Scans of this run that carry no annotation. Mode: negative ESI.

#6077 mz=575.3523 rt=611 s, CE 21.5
120.0735 / 28;
236.8568 / 33;
467.8027 / 34;
529.3450 / 100;
537.5407 / 36

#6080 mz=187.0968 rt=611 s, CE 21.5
59.0124 / 2;
113.9250 / 2;
115.9195 / 2;
125.0590 / 2;
125.0958 / 48;
126.0992 / 3;
142.8969 / 5;
143.8981 / 7;
158.8922 / 6;
159.8925 / 10;
169.0862 / 2;
187.0969 / 100

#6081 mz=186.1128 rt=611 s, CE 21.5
125.0959 / 73;
139.1693 / 3;
142.8971 / 9;
158.8919 / 13;
186.1125 / 100

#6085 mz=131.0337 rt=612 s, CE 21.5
69.0385 / 67;
69.0427 / 100;
85.0645 / 18;
87.0437 / 34;
99.9245 / 12;
113.9248 / 48;
131.0340 / 15

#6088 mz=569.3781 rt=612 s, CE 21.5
131.0605 / 1;
147.0553 / 3;
162.0250 / 1;
163.0324 / 27;
253.2161 / 1;
305.1715 / 1;
333.1631 / 1;
532.1318 / 1;
541.3837 / 10;
569.3781 / 100

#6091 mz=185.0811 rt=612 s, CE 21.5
71.8983 / 7;
73.9913 / 7;
123.0800 / 17;
125.0957 / 26;
140.8985 / 36;
141.0910 / 100;
156.8938 / 54;
185.0813 / 63

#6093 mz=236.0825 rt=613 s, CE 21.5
68.0688 / 13;
87.9239 / 18;
97.8626 / 12;
103.9186 / 20;
103.9452 / 13;
174.0089 / 29;
176.0244 / 59;
178.0395 / 100;
222.7402 / 14;
236.0834 / 24

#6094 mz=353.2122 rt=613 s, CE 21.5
163.1124 / 4;
353.2124 / 100

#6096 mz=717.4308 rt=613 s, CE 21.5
53.9222 / 9;
68.9578 / 8;
163.0323 / 100;
173.9599 / 9;
175.0376 / 9;
671.4252 / 15

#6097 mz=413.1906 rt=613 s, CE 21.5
146.0476 / 9;
194.0150 / 100;
292.3302 / 8;
331.8573 / 7;
413.1877 / 9

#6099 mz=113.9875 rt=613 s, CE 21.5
50.9181 / 3;
59.0487 / 4;
68.9942 / 100;
69.9976 / 75;
97.9298 / 10;
113.9877 / 21

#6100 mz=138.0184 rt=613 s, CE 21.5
71.0360 / 22;
76.9320 / 4;
108.0203 / 7;
138.0184 / 100

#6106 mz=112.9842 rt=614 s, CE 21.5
68.9942 / 100;
112.9842 / 9

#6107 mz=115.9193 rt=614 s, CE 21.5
99.9243 / 11;
115.9194 / 100

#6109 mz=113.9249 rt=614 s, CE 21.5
62.0876 / 4;
65.0228 / 3;
68.9943 / 94;
69.9976 / 79;
97.9299 / 11;
113.9249 / 100

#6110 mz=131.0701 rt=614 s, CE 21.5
60.9530 / 14;
79.9979 / 16;
85.0644 / 32;
87.0436 / 100;
99.9240 / 41;
113.0232 / 18;
113.9247 / 94;
131.0698 / 92

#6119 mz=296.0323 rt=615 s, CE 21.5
55.9403 / 4;
59.8916 / 4;
63.9895 / 5;
296.0321 / 100

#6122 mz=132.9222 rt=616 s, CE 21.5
69.0705 / 14;
100.9321 / 7;
115.9193 / 100;
116.9194 / 4;
132.9221 / 20

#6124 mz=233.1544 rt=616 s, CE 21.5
119.0936 / 1;
145.9219 / 1;
159.0650 / 1;
159.1567 / 1;
188.9426 / 1;
233.1541 / 100

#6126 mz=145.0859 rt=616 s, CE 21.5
83.0487 / 7;
99.0803 / 3;
99.9245 / 5;
100.9322 / 36;
101.0593 / 7;
101.9323 / 4;
115.9194 / 100;
116.9195 / 9;
116.9274 / 5;
145.0862 / 7

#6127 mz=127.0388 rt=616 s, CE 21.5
68.0269 / 38;
83.0487 / 100;
97.8819 / 33;
99.9946 / 40;
127.0389 / 73

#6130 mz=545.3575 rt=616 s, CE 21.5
163.0325 / 100;
545.3629 / 7

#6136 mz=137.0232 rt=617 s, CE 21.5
93.0331 / 90;
137.0232 / 100

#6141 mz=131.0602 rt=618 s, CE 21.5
68.9594 / 76;
68.9636 / 19;
85.0642 / 10;
87.0437 / 21;
99.9243 / 14;
105.9948 / 4;
113.9248 / 43;
131.0604 / 100

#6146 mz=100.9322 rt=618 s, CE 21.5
99.9244 / 33;
100.9246 / 31;
100.9321 / 100;
101.0229 / 1

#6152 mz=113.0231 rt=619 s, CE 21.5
68.9942 / 100

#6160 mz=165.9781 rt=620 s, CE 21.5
57.9744 / 1;
134.0057 / 1;
165.9781 / 100

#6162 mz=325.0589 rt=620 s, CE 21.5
162.0247 / 31;
163.0325 / 16;
177.0959 / 1;
289.7023 / 2;
293.0822 / 1;
307.2209 / 1;
325.0588 / 100

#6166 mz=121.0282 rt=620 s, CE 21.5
68.9897 / 59;
94.0284 / 5;
121.0281 / 100

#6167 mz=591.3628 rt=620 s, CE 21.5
53.0099 / 3;
163.0325 / 100;
200.2535 / 3;
211.8172 / 3;
249.1740 / 4;
257.2126 / 35;
333.2103 / 12;
534.3541 / 4;
545.3536 / 21

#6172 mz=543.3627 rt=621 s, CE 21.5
147.0552 / 4;
162.0245 / 4;
163.0324 / 39;
183.9756 / 3;
395.9843 / 4;
515.3629 / 12;
543.3620 / 100

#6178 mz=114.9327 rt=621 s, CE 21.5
68.9942 / 13;
71.0491 / 2;
97.9299 / 7;
99.9243 / 79;
112.0550 / 2;
114.9327 / 100

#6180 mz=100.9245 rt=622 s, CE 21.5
99.9243 / 34;
100.8983 / 1;
100.9246 / 32;
100.9321 / 100

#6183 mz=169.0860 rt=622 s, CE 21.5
52.0385 / 4;
71.0490 / 8;
97.0644 / 10;
125.0594 / 7;
125.0958 / 100;
150.1476 / 4;
169.0865 / 40

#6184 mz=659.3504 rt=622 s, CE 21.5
68.9942 / 11;
69.0300 / 27;
112.9842 / 100

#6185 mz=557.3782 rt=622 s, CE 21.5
61.9324 / 6;
70.0510 / 5;
70.0551 / 18;
76.9137 / 2;
83.0556 / 2;
112.8734 / 2;
123.8895 / 2;
147.0550 / 3;
163.0327 / 24;
167.1935 / 2;
243.1836 / 2;
269.2926 / 2;
331.8749 / 2;
367.9278 / 2;
492.7365 / 2;
511.7725 / 2;
529.3840 / 10;
557.3785 / 100

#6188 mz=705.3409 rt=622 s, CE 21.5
100.9321 / 21;
115.9194 / 40;
158.9744 / 100

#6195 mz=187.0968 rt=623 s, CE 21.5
54.9273 / 2;
59.0123 / 2;
113.9250 / 4;
116.9268 / 2;
118.8847 / 2;
125.0959 / 47;
126.0990 / 2;
142.8971 / 17;
143.8978 / 22;
158.8921 / 28;
159.8928 / 37;
187.0968 / 100

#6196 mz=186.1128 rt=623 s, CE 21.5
107.0860 / 3;
125.0959 / 69;
142.8970 / 27;
158.8920 / 50;
186.1127 / 100

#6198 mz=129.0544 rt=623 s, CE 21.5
53.9733 / 20;
84.9374 / 23;
85.0278 / 82;
99.9242 / 100;
101.0229 / 55;
103.9532 / 17;
129.0543 / 35

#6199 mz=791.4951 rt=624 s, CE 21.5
69.0092 / 100;
115.9187 / 7;
124.1353 / 4;
144.9224 / 10;
214.1885 / 4;
235.0825 / 5;
239.0876 / 4;
246.8707 / 4;
247.1702 / 50;
249.1855 / 13;
253.0923 / 10;
277.2176 / 14;
279.2022 / 5;
279.2327 / 81;
279.2617 / 7;
560.8002 / 4;
720.1226 / 4;
722.4727 / 4

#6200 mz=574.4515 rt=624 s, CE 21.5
126.0675 / 1;
137.0311 / 1;
209.9134 / 1;
574.4510 / 100

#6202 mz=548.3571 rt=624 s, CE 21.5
163.0325 / 34;
164.0361 / 30;
165.0281 / 100;
166.0317 / 30;
310.2020 / 2;
548.3598 / 9

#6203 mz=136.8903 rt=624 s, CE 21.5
51.9713 / 1;
54.9642 / 2;
64.0964 / 2;
71.0036 / 4;
71.0078 / 5;
93.0331 / 16;
97.0750 / 1;
136.8905 / 100

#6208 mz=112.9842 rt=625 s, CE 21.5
68.9942 / 100;
112.9842 / 10

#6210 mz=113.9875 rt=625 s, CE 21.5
59.0485 / 4;
68.9942 / 100;
69.9976 / 87;
97.9298 / 41;
113.9877 / 18

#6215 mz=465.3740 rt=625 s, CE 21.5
131.9384 / 2;
132.0419 / 2;
163.0327 / 5;
164.8243 / 2;
227.7678 / 3;
293.1403 / 2;
335.8624 / 3;
465.3735 / 100

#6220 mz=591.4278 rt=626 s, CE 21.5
163.0325 / 100;
257.2121 / 31;
333.2104 / 3;
545.3571 / 18;
591.4310 / 11

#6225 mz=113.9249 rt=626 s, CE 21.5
68.9943 / 33;
69.9976 / 28;
97.9299 / 10;
103.0071 / 1;
113.9249 / 100

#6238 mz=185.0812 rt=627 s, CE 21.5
68.9362 / 3;
78.0347 / 3;
97.0644 / 4;
123.0797 / 4;
125.0958 / 10;
140.8987 / 68;
141.0908 / 50;
142.0139 / 3;
156.8938 / 100;
185.0811 / 31

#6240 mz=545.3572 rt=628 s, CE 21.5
163.0325 / 100;
545.3571 / 4

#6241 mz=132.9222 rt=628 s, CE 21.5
100.9322 / 7;
115.9194 / 100;
116.9195 / 4;
132.9222 / 19

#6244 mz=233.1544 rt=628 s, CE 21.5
71.0459 / 1;
81.0060 / 1;
83.0486 / 1;
97.0641 / 1;
152.9012 / 1;
159.0650 / 1;
180.9828 / 1;
184.1496 / 1;
188.9422 / 1;
233.1542 / 100

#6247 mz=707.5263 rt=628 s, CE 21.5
50.0531 / 5;
72.9592 / 5;
100.9320 / 24;
101.9319 / 5;
101.9773 / 4;
102.9309 / 6;
115.9192 / 56;
116.9192 / 20;
117.9173 / 12;
142.1273 / 5;
158.9745 / 100;
159.9752 / 34;
160.9717 / 24;
163.0323 / 13;
219.0893 / 10;
356.4420 / 6;
410.3348 / 5

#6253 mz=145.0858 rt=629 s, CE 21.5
71.0543 / 3;
71.0585 / 2;
83.0488 / 4;
99.9243 / 6;
100.9322 / 56;
101.0595 / 3;
101.9323 / 5;
115.9194 / 100;
116.9195 / 12;
116.9272 / 4;
145.0860 / 3

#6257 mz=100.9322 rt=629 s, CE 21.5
99.9243 / 30;
100.8952 / 1;
100.9019 / 1;
100.9246 / 30;
100.9321 / 100;
100.9658 / 1

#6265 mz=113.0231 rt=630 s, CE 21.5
68.9942 / 100

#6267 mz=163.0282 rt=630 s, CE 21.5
118.9233 / 8;
118.9915 / 12;
119.0490 / 27;
163.0321 / 100

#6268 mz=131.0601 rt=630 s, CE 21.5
85.0643 / 9;
87.0435 / 23;
98.9385 / 3;
99.9246 / 18;
113.9249 / 58;
131.0603 / 100

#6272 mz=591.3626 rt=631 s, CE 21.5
70.9244 / 2;
163.0325 / 100;
257.2122 / 15;
545.3572 / 20

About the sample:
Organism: Solanum lycopersicum
Acquired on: Thermo Q Exactive Plus Orbitrap
Run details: method: C30 reversed phase, negative mode; treatment: control (no waterlogging); strain: Moneymaker; extract: isopropanol/chloroform/methanol lipid extraction; material: roots; chromatography: Reversed phase; Thermo Accucore C30 (150 x 2.1mm,2.6um)
Study: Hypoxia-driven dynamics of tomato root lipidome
